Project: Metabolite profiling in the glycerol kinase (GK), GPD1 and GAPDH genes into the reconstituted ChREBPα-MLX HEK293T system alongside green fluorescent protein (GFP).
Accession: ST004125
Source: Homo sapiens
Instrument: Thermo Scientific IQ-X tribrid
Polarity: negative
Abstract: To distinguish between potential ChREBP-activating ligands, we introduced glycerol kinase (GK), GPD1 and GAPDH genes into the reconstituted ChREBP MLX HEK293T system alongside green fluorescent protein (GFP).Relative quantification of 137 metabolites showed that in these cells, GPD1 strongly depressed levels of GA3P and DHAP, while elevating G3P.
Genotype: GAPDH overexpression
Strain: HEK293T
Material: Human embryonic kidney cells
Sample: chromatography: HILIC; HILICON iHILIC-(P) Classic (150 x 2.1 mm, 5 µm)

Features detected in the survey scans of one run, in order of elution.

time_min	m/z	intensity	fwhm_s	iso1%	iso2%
6.56	145.062	1.3e5	6	-	-
6.56	164.012	1.2e5	9	-	-
6.56	133.052	1.2e5	9	-	-
6.56	263.070	1.2e5	6	-	-
6.56	253.999	1.2e5	7	-	-
6.56	152.996	1.1e5	4	-	-
6.56	99.009	1.0e5	6	-	-
6.56	188.067	1.0e5	6	-	-
6.56	185.057	9.9e4	6	-	-
6.56	145.050	9.7e4	6	-	-
6.56	85.004	9.7e4	7	-	-
6.56	231.098	9.5e4	6	-	-
6.56	163.040	9.0e4	6	-	-
6.56	78.959	8.4e4	6	-	-
6.56	259.059	8.4e4	6	-	-
6.56	71.014	7.9e4	6	-	-
6.56	191.067	7.7e4	4	-	-
6.56	144.066	7.6e4	9	-	-
6.56	247.082	7.4e4	6	-	-
6.56	218.040	7.4e4	4	-	-
6.56	170.833	7.4e4	4	-	-
6.56	187.061	7.1e4	6	-	-
6.56	103.999	7.0e4	6	-	-
6.56	325.094	6.9e4	7	-	-
6.56	273.120	6.8e4	6	-	-
6.56	100.040	6.7e4	7	-	-
6.56	111.009	6.6e4	14	-	-
6.56	189.077	6.4e4	4	-	-
6.56	127.015	6.2e4	6	-	-
6.56	156.030	5.9e4	6	-	-
6.56	84.045	5.8e4	6	-	-
6.56	85.029	5.7e4	7	-	-
6.56	289.069	5.5e4	4	-	-
6.56	157.025	5.5e4	7	-	-
6.56	253.046	5.4e4	7	-	-
6.56	284.049	5.3e4	6	-	-
6.56	229.072	4.8e4	6	-	-
6.56	219.087	4.8e4	4	-	-
6.56	162.023	4.8e4	6	-	-
6.56	84.009	4.8e4	4	-	-
6.56	96.082	4.7e4	4	-	-
6.56	255.996	4.6e4	6	-	-
6.56	109.041	4.6e4	6	-	-
6.56	135.895	4.5e4	6	-	-
6.56	171.041	4.2e4	7	-	-
6.56	215.056	4.2e4	24	-	-
6.56	170.082	4.2e4	6	-	-
6.56	83.014	4.2e4	6	-	-
6.56	130.957	4.1e4	6	-	-
6.56	231.087	3.9e4	6	-	-
6.56	72.993	3.9e4	7	-	-
6.56	339.074	3.9e4	6	-	-
6.56	104.035	3.8e4	6	-	-
6.56	112.015	3.7e4	6	-	-
6.56	233.067	3.7e4	16	-	-
6.56	123.056	3.7e4	9	-	-
6.56	259.104	3.6e4	6	-	-
6.56	115.004	3.6e4	7	-	-
6.56	157.050	3.4e4	24	-	-
6.56	187.072	3.4e4	6	-	-
6.56	213.088	3.3e4	6	-	-
6.56	238.025	3.2e4	6	-	-
6.56	184.061	2.8e4	7	-	-
6.56	153.030	2.8e4	7	-	-
6.56	145.025	2.7e4	6	-	-
6.56	304.062	2.6e4	6	-	-
6.56	171.066	2.6e4	9	-	-
6.56	199.061	2.3e4	4	-	-
6.56	110.097	2.3e4	8	-	-
6.56	155.071	2.3e4	6	-	-
6.56	122.025	2.2e4	22	-	-
6.56	318.977	2.2e4	6	-	-
6.56	168.989	2.2e4	11	-	-
6.56	138.019	2.0e4	11	-	-
6.56	235.082	2.0e4	6	-	-
6.56	363.023	2.0e4	6	-	-
6.56	159.030	1.9e4	15	-	-
6.56	141.030	1.9e4	4	-	-
6.56	138.860	1.8e4	4	-	-
6.56	212.979	1.8e4	6	-	-
6.56	103.004	1.7e4	7	-	-
6.56	134.061	1.7e4	6	-	-
6.56	342.130	1.5e4	6	-	-
6.58	76.970	2.2e5	23	-	-
6.58	139.984	2.1e5	7	-	-
6.58	157.062	1.9e5	18	7	-
6.58	74.025	1.7e5	12	-	-
6.58	126.905	1.2e5	21	-	-
6.58	98.025	1.1e5	6	-	-
6.58	114.902	1.1e5	21	-	-
6.58	136.892	1.0e5	6	-	-
6.58	197.808	8.0e4	6	-	-
6.58	73.029	6.3e4	6	-	-
6.58	229.065	6.3e4	6	-	-
6.58	195.811	6.2e4	6	-	-
6.58	248.973	5.0e4	23	-	-
6.58	120.012	4.6e4	6	-	-
6.58	80.965	4.6e4	24	-	-
6.58	199.805	4.5e4	6	-	-
6.58	93.035	4.3e4	6	-	-
6.58	103.040	3.6e4	16	-	-
6.58	119.050	2.3e4	7	-	-
6.58	141.980	2.3e4	7	-	-
6.58	341.171	2.2e4	4	-	-
6.58	243.098	2.0e4	6	-	-
6.58	124.040	1.8e4	26	-	-
6.58	324.098	1.6e4	7	-	-
6.61	228.051	5.4e4	6	-	-
6.61	271.103	4.1e4	7	-	-
6.61	222.098	3.4e4	6	-	-
6.61	219.028	3.0e4	9	-	-
6.61	211.083	2.7e4	6	-	-
6.63	177.040	1.8e5	7	-	-
6.63	131.046	1.1e5	15	5	-
6.63	166.975	9.6e4	6	-	-
6.63	199.001	9.2e4	6	-	-
6.63	261.055	6.5e4	10	-	-
6.63	181.079	4.1e4	12	-	-
6.63	163.061	2.9e4	12	-	-
6.63	181.062	2.2e4	7	-	-
6.66	158.046	2.2e5	6	6	-
6.66	130.051	1.9e5	10	5	3
6.66	250.093	1.5e5	6	11	-
6.66	398.098	1.4e5	6	-	-
6.66	216.051	1.2e5	13	-	-
6.66	159.066	9.5e4	9	-	-
6.66	164.039	3.9e4	6	-	-
6.66	236.077	3.7e4	7	-	-
6.66	236.114	2.0e4	7	-	-
6.66	139.897	1.8e4	24	-	-
6.66	206.103	1.7e4	6	-	-
6.66	117.075	1.3e4	20	-	-
6.68	211.001	1.8e5	6	-	-
6.68	290.088	1.7e5	6	11	-
6.68	191.020	1.3e5	7	-	-
6.68	170.046	7.0e4	7	-	-
6.68	369.084	6.3e4	7	-	-
6.68	484.148	3.1e4	6	-	-
6.68	504.157	2.9e4	6	-	-
6.68	127.040	2.8e4	9	-	-
6.68	144.103	2.8e4	7	-	-
6.68	96.977	2.7e4	28	-	-
6.68	148.044	2.3e4	28	-	-
6.68	172.061	2.2e4	16	-	-
6.68	98.061	1.9e4	7	-	-
6.71	617.204	1.6e5	4	-	-
6.71	498.163	7.2e4	6	20	-
6.71	445.157	5.0e4	7	-	-
6.71	143.071	4.7e4	12	-	-
6.71	156.066	3.8e4	15	-	-
6.71	470.168	2.6e4	9	-	-
6.71	116.900	2.3e4	18	-	-
6.71	346.054	2.0e4	6	-	-
6.71	497.167	1.9e4	6	-	-
6.71	389.078	1.2e4	6	-	-
6.73	140.072	1.8e5	9	-	-
6.73	320.092	1.8e5	8	11	-
6.73	321.049	9.9e4	8	11	-
6.73	116.959	6.2e4	18	-	-
6.73	253.093	5.8e4	8	-	-
6.73	202.083	4.1e4	8	-	-
6.73	369.098	4.0e4	8	-	-
6.73	281.027	3.6e4	6	-	-
6.73	201.040	3.6e4	9	-	-
6.73	140.996	3.4e4	20	-	-
6.73	279.011	2.1e4	6	-	-
6.73	417.108	2.0e4	6	-	-
6.73	360.087	2.0e4	6	-	-
6.73	279.048	1.8e4	8	-	-
6.73	251.070	1.7e4	15	-	-
6.73	302.082	1.6e4	6	-	-
6.76	174.023	1.3e5	8	10	-
6.76	230.013	9.6e4	6	-	-
6.76	140.035	9.6e4	8	-	-
6.76	248.023	3.5e4	8	-	-
6.76	191.056	3.4e4	11	-	-
6.76	289.069	2.9e4	6	-	-
6.76	199.072	2.0e4	9	-	-
6.76	358.125	2.0e4	12	-	-
6.76	472.130	1.5e4	6	-	-
6.76	289.104	1.5e4	6	-	-
6.76	199.025	1.5e4	6	-	-
6.78	175.061	1.7e5	6	7	-
6.78	173.093	1.6e5	8	-	-
6.78	161.057	1.5e5	6	-	-
6.78	208.934	4.6e4	9	-	-
6.78	172.958	3.5e4	15	-	-
6.78	210.931	2.2e4	8	-	-
6.78	259.093	2.1e4	6	-	-
6.81	267.065	1.4e5	8	9	-
6.81	223.025	4.8e4	6	-	-
6.81	194.046	4.3e4	6	-	-
6.81	117.056	3.3e4	9	-	-
6.81	327.086	3.0e4	8	-	-
6.81	170.997	2.8e4	11	-	-
6.81	217.083	2.7e4	11	-	-
6.81	194.906	2.4e4	9	-	-
6.81	330.061	1.7e4	9	-	-
6.81	565.138	1.6e4	6	-	-
6.81	99.045	1.6e4	25	-	-
6.81	277.051	1.5e4	11	-	-
6.83	161.045	2.1e5	9	7	-
6.83	203.056	1.1e5	6	-	-
6.83	275.088	9.9e4	6	-	-
6.83	399.095	9.0e4	6	-	-
6.83	265.148	8.1e4	12	-	-
6.83	115.040	7.7e4	9	-	-
6.83	486.109	7.5e4	6	-	-
6.83	129.019	7.3e4	8	-	-
6.83	281.081	7.2e4	8	15	-
6.83	162.023	6.0e4	8	-	-
6.83	166.054	5.8e4	18	-	-
6.83	264.055	5.7e4	6	-	-
6.83	275.054	4.2e4	11	-	-
6.83	229.083	3.9e4	11	-	-
6.83	206.049	3.6e4	6	-	-
6.83	299.024	2.6e4	8	-	-
6.83	377.002	2.5e4	6	-	-
6.83	318.042	2.4e4	9	-	-
6.83	214.072	2.4e4	11	-	-
6.83	238.075	2.0e4	8	-	-
6.83	174.077	1.4e4	6	-	-
6.83	262.039	1.3e4	11	-	-
6.86	382.104	1.8e5	6	-	-
6.86	470.114	5.4e4	6	-	-
6.86	71.014	4.5e4	9	-	-
6.86	369.121	3.7e4	12	12	-
6.86	443.121	3.5e4	6	-	-
6.86	187.072	2.6e4	8	-	-
6.86	292.104	2.3e4	6	-	-
6.86	278.981	1.9e4	8	-	-
6.86	319.934	1.8e4	8	-	-
6.86	253.056	1.8e4	9	-	-
6.86	353.089	1.5e4	9	-	-
6.86	115.051	1.3e4	8	-	-
6.89	407.080	1.2e5	8	11	7
6.89	245.078	5.5e4	8	-	-
6.89	427.126	4.9e4	24	-	-
6.89	258.062	2.8e4	8	-	-
6.89	547.169	1.6e4	6	-	-
6.89	426.130	1.2e4	24	-	-
6.91	572.080	5.1e4	8	-	-
6.91	304.071	4.9e4	15	-	-
6.91	335.095	1.9e4	12	-	-
6.91	495.110	1.3e4	7	-	-
6.91	164.000	1.3e4	9	-	-
6.94	125.007	1.9e5	9	-	-
6.94	286.978	1.1e5	13	4	15
6.94	271.004	8.1e4	12	-	-
6.94	106.981	4.9e4	7	-	-
6.94	81.953	4.8e4	7	-	-
6.94	999.109	4.5e4	4	-	-
6.94	196.028	2.5e4	9	-	-
6.94	753.074	2.1e4	6	-	-
6.94	374.037	1.7e4	6	-	-
6.94	787.036	1.6e4	7	-	-
6.94	521.033	1.5e4	9	-	-
6.94	662.021	1.3e4	9	-	-
6.96	307.060	8.5e4	9	11	-
6.96	378.097	5.0e4	12	-	-
6.96	241.012	5.0e4	9	-	-
6.96	537.007	3.9e4	10	13	23
6.96	364.092	2.4e4	13	-	-
6.96	503.112	2.2e4	9	-	-
6.96	74.026	2.0e4	10	-	-
6.96	74.027	1.7e4	12	-	-
6.96	124.373	1.6e4	9	-	-
6.96	123.643	1.4e4	9	-	-
6.96	366.026	1.3e4	6	-	-
6.96	111.947	1.2e4	6	-	-
6.99	124.003	1.3e5	9	-	-
6.99	245.095	7.8e4	7	-	-
7.01	306.100	1.9e5	9	12	-
7.01	72.009	1.1e5	9	-	-
7.01	124.002	8.3e4	6	-	-
7.01	305.104	5.4e4	9	-	-
7.01	324.087	3.2e4	7	-	-
7.01	250.039	1.8e4	9	-	-
7.03	382.104	1.7e5	7	-	-
7.03	322.095	1.4e5	7	12	-
7.03	267.065	1.2e5	7	8	-
7.03	129.019	7.3e4	9	-	-
7.03	399.095	5.5e4	6	-	-
7.03	159.030	5.1e4	7	-	-
7.03	119.048	4.5e4	9	-	-
7.03	321.098	4.0e4	7	-	-
7.03	247.093	2.9e4	7	-	-
7.03	188.056	2.0e4	12	-	-
7.03	281.021	1.6e4	9	-	-
7.03	156.007	1.4e4	7	-	-
7.06	413.111	4.1e4	6	-	-
7.06	508.128	3.7e4	7	-	-
7.06	297.076	3.7e4	9	-	-
7.06	160.061	3.6e4	22	-	-
7.06	431.091	3.0e4	12	-	-
7.06	234.044	2.8e4	7	-	-
7.06	202.036	2.4e4	13	-	-
7.06	328.125	2.3e4	7	-	-
7.06	186.088	1.9e4	7	-	-
7.08	383.114	7.2e4	7	17	13
7.08	250.093	6.1e4	7	-	-
7.08	263.016	5.3e4	11	-	-
7.08	396.119	4.0e4	8	-	-
7.08	189.040	3.7e4	21	-	-
7.08	194.049	2.9e4	9	-	-
7.08	193.035	2.4e4	11	-	-
7.08	209.067	2.1e4	8	-	-
7.08	189.077	1.9e4	15	-	-
7.08	195.059	1.9e4	6	-	-
7.08	219.027	1.8e4	11	-	-
7.08	279.066	1.3e4	7	-	-
7.08	334.081	1.3e4	7	-	-
7.11	245.043	1.6e5	8	9	34
7.11	220.028	1.5e5	8	6	4
7.11	397.116	1.5e5	8	14	-
7.11	202.018	1.1e5	8	-	-
7.11	197.056	9.7e4	12	8	-
7.11	120.012	6.2e4	8	-	-
7.11	188.068	6.1e4	8	-	-
7.11	204.033	4.8e4	9	-	-
7.11	232.082	4.5e4	8	-	-
7.11	145.014	4.4e4	8	-	-
7.11	186.041	3.3e4	8	-	-
7.11	86.025	3.3e4	9	-	-
7.11	287.037	3.0e4	11	-	-
7.11	94.983	2.0e4	14	-	-
7.11	153.067	1.8e4	14	-	-
7.11	242.052	1.5e4	17	-	-
7.11	128.039	1.5e4	11	-	-
7.11	116.900	1.4e4	16	-	-
7.11	168.030	1.3e4	6	-	-
7.11	344.146	1.3e4	9	-	-
7.13	200.056	1.8e5	9	9	-
7.13	243.027	5.7e4	9	-	-
7.13	166.054	5.2e4	19	-	-
7.13	140.996	3.5e4	22	-	-
7.13	215.042	3.2e4	9	-	-
7.13	208.934	3.1e4	17	-	-
7.13	376.136	3.0e4	8	-	-
7.13	399.131	2.0e4	8	-	-
7.13	445.082	1.6e4	9	-	-
7.13	215.020	1.5e4	12	-	-
7.16	267.072	1.1e5	9	11	-
7.16	547.169	8.4e4	11	21	-
7.16	175.061	6.3e4	9	-	-
7.16	347.075	4.2e4	8	-	-
7.16	283.030	4.1e4	12	-	-
7.16	311.099	3.8e4	8	-	-
7.16	280.104	3.1e4	17	-	-
7.16	361.007	3.0e4	11	-	-
7.16	546.172	2.2e4	11	-	-
7.16	217.072	1.7e4	16	-	-
7.16	436.113	1.7e4	8	-	-
7.16	293.010	1.7e4	12	-	-
7.16	349.072	1.5e4	8	-	-
7.16	185.039	1.5e4	12	-	-
7.16	243.099	1.4e4	18	-	-
7.19	237.055	1.3e5	9	6	-
7.19	432.129	1.1e5	11	18	-
7.19	305.064	4.2e4	8	-	-
7.19	403.555	3.7e4	9	39	-
7.19	269.088	3.5e4	15	-	-
7.19	808.118	3.4e4	8	-	-
7.19	578.187	3.3e4	6	-	-
7.19	494.167	2.9e4	8	-	-
7.19	458.114	2.7e4	6	-	-
7.19	222.062	2.6e4	12	-	-
7.19	305.099	2.6e4	11	-	-
7.19	555.155	1.7e4	8	-	-
7.19	330.130	1.6e4	9	-	-
7.19	263.070	1.6e4	6	-	-
7.19	189.088	1.5e4	8	-	-
7.19	499.147	1.3e4	6	-	-
7.21	202.072	1.6e5	8	7	-
7.21	143.035	1.5e5	27	6	-
7.21	495.164	1.2e5	8	18	-
7.21	348.106	1.0e5	8	-	-
7.21	85.029	1.0e5	17	-	-
7.21	217.083	1.0e5	11	7	-
7.21	259.057	9.7e4	8	-	-
7.21	310.114	7.0e4	8	-	-
7.21	119.035	6.6e4	19	-	-
7.21	180.088	6.0e4	8	-	-
7.21	278.981	5.3e4	12	-	-
7.21	95.014	4.2e4	14	-	-
7.21	116.929	4.1e4	18	-	-
7.21	615.236	4.1e4	6	-	-
7.21	320.092	3.3e4	13	-	-
7.21	181.014	3.2e4	8	-	-
7.21	194.906	2.9e4	16	-	-
7.21	96.977	2.9e4	12	-	-
7.21	293.099	2.5e4	8	-	-
7.21	161.009	2.2e4	8	-	-
7.21	263.125	2.2e4	8	-	-
7.21	143.082	2.1e4	6	-	-
7.21	324.123	2.1e4	8	-	-
7.21	125.024	2.1e4	19	-	-
7.21	216.088	1.6e4	24	-	-
7.21	149.045	1.5e4	21	-	-
7.21	286.104	1.5e4	14	-	-
